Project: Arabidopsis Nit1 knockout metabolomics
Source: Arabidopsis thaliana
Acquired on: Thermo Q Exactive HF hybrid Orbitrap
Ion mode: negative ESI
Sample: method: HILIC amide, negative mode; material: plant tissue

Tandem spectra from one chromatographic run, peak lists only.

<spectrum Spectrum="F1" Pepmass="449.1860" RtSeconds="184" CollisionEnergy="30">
<mzs>62.984 61.987</mzs>
<intensities>20 999</intensities>
</spectrum>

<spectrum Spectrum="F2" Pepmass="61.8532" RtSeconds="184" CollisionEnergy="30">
<mzs>61.987</mzs>
<intensities>999</intensities>
</spectrum>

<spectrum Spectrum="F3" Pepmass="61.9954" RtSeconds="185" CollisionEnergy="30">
<mzs>61.987</mzs>
<intensities>999</intensities>
</spectrum>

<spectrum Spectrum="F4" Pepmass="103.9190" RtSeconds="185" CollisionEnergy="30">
<mzs>103.939 103.919</mzs>
<intensities>6 999</intensities>
</spectrum>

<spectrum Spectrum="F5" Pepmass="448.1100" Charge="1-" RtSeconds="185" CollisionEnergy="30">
<mzs>61.987</mzs>
<intensities>999</intensities>
</spectrum>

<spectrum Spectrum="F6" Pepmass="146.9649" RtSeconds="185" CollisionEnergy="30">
<mzs>61.987</mzs>
<intensities>999</intensities>
</spectrum>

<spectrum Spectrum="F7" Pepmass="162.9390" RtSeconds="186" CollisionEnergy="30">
<mzs>116.920 61.987</mzs>
<intensities>120 999</intensities>
</spectrum>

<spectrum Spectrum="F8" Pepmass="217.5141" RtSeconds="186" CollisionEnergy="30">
<mzs>121.378 116.928 112.303 102.223 86.004</mzs>
<intensities>786 847 799 858 999</intensities>
</spectrum>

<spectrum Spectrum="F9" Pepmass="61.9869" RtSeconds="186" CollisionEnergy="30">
<mzs>61.987</mzs>
<intensities>999</intensities>
</spectrum>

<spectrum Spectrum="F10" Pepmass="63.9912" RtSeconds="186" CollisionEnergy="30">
<mzs>63.991</mzs>
<intensities>999</intensities>
</spectrum>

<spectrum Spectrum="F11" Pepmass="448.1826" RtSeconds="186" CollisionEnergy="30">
<mzs>61.987</mzs>
<intensities>999</intensities>
</spectrum>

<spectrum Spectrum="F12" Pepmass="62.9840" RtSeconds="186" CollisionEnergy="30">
<mzs>62.991 62.984</mzs>
<intensities>316 999</intensities>
</spectrum>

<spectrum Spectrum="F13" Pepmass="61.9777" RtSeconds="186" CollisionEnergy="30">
<mzs>61.987</mzs>
<intensities>999</intensities>
</spectrum>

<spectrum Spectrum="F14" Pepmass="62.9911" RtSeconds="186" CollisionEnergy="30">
<mzs>62.991 62.984</mzs>
<intensities>296 999</intensities>
</spectrum>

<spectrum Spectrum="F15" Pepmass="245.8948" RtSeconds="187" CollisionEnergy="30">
<mzs>245.895 199.901 153.908 63.991 61.987</mzs>
<intensities>354 408 16 11 999</intensities>
</spectrum>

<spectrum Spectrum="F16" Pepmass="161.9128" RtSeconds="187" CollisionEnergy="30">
<mzs>161.913 115.940 115.920 61.987</mzs>
<intensities>295 10 999 48</intensities>
</spectrum>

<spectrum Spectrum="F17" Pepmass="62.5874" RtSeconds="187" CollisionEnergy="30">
<mzs>62.991 62.984 61.987</mzs>
<intensities>8 30 999</intensities>
</spectrum>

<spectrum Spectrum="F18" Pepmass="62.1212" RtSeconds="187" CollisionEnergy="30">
<mzs>61.987</mzs>
<intensities>999</intensities>
</spectrum>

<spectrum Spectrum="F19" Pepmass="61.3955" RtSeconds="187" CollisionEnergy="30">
<mzs>61.852 61.724 61.591 61.577 61.396 61.392</mzs>
<intensities>383 123 193 114 999 208</intensities>
</spectrum>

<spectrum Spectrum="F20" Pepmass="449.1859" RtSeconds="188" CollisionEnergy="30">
<mzs>62.984 61.987</mzs>
<intensities>17 999</intensities>
</spectrum>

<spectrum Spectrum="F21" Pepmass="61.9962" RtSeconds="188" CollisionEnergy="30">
<mzs>61.987</mzs>
<intensities>999</intensities>
</spectrum>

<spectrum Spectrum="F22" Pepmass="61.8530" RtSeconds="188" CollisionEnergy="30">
<mzs>61.987</mzs>
<intensities>999</intensities>
</spectrum>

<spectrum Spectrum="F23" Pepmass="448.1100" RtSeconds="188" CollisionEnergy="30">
<mzs>61.987</mzs>
<intensities>999</intensities>
</spectrum>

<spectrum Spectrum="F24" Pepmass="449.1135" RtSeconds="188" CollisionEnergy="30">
<mzs>62.984 61.987</mzs>
<intensities>21 999</intensities>
</spectrum>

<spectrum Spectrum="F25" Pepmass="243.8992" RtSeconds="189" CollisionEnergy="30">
<mzs>243.899 215.920 197.906 151.913 103.919 61.987</mzs>
<intensities>412 15 437 26 20 999</intensities>
</spectrum>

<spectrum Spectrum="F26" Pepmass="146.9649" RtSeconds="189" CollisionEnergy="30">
<mzs>140.481 74.642 61.987</mzs>
<intensities>11 11 999</intensities>
</spectrum>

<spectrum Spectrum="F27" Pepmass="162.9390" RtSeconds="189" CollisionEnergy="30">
<mzs>116.920 61.987</mzs>
<intensities>101 999</intensities>
</spectrum>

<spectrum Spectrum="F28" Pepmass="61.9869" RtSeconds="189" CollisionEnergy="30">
<mzs>61.987</mzs>
<intensities>999</intensities>
</spectrum>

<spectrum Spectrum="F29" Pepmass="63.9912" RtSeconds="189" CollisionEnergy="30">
<mzs>63.991</mzs>
<intensities>999</intensities>
</spectrum>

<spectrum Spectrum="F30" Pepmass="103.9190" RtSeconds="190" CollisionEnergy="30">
<mzs>103.919 87.924</mzs>
<intensities>999 7</intensities>
</spectrum>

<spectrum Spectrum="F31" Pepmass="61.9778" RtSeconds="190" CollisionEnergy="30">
<mzs>61.987</mzs>
<intensities>999</intensities>
</spectrum>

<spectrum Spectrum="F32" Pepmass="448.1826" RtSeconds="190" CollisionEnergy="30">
<mzs>61.987</mzs>
<intensities>999</intensities>
</spectrum>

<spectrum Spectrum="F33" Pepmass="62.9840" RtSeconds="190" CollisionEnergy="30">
<mzs>62.991 62.984</mzs>
<intensities>296 999</intensities>
</spectrum>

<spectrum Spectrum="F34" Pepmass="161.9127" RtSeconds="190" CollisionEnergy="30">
<mzs>161.913 115.920 61.987</mzs>
<intensities>294 999 49</intensities>
</spectrum>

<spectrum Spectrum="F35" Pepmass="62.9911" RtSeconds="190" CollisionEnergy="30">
<mzs>62.991 62.984</mzs>
<intensities>304 999</intensities>
</spectrum>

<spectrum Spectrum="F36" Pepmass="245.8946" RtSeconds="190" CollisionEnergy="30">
<mzs>245.895 199.901 153.908 63.991 61.987</mzs>
<intensities>391 396 22 18 999</intensities>
</spectrum>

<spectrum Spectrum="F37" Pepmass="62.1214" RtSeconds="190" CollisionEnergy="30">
<mzs>61.987</mzs>
<intensities>999</intensities>
</spectrum>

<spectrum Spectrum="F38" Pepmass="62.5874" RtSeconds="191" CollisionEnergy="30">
<mzs>62.991 62.984 61.987</mzs>
<intensities>9 29 999</intensities>
</spectrum>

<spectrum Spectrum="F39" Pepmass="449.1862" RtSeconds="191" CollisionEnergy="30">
<mzs>62.984 61.987</mzs>
<intensities>21 999</intensities>
</spectrum>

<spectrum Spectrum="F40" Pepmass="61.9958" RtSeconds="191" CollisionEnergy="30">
<mzs>61.987</mzs>
<intensities>999</intensities>
</spectrum>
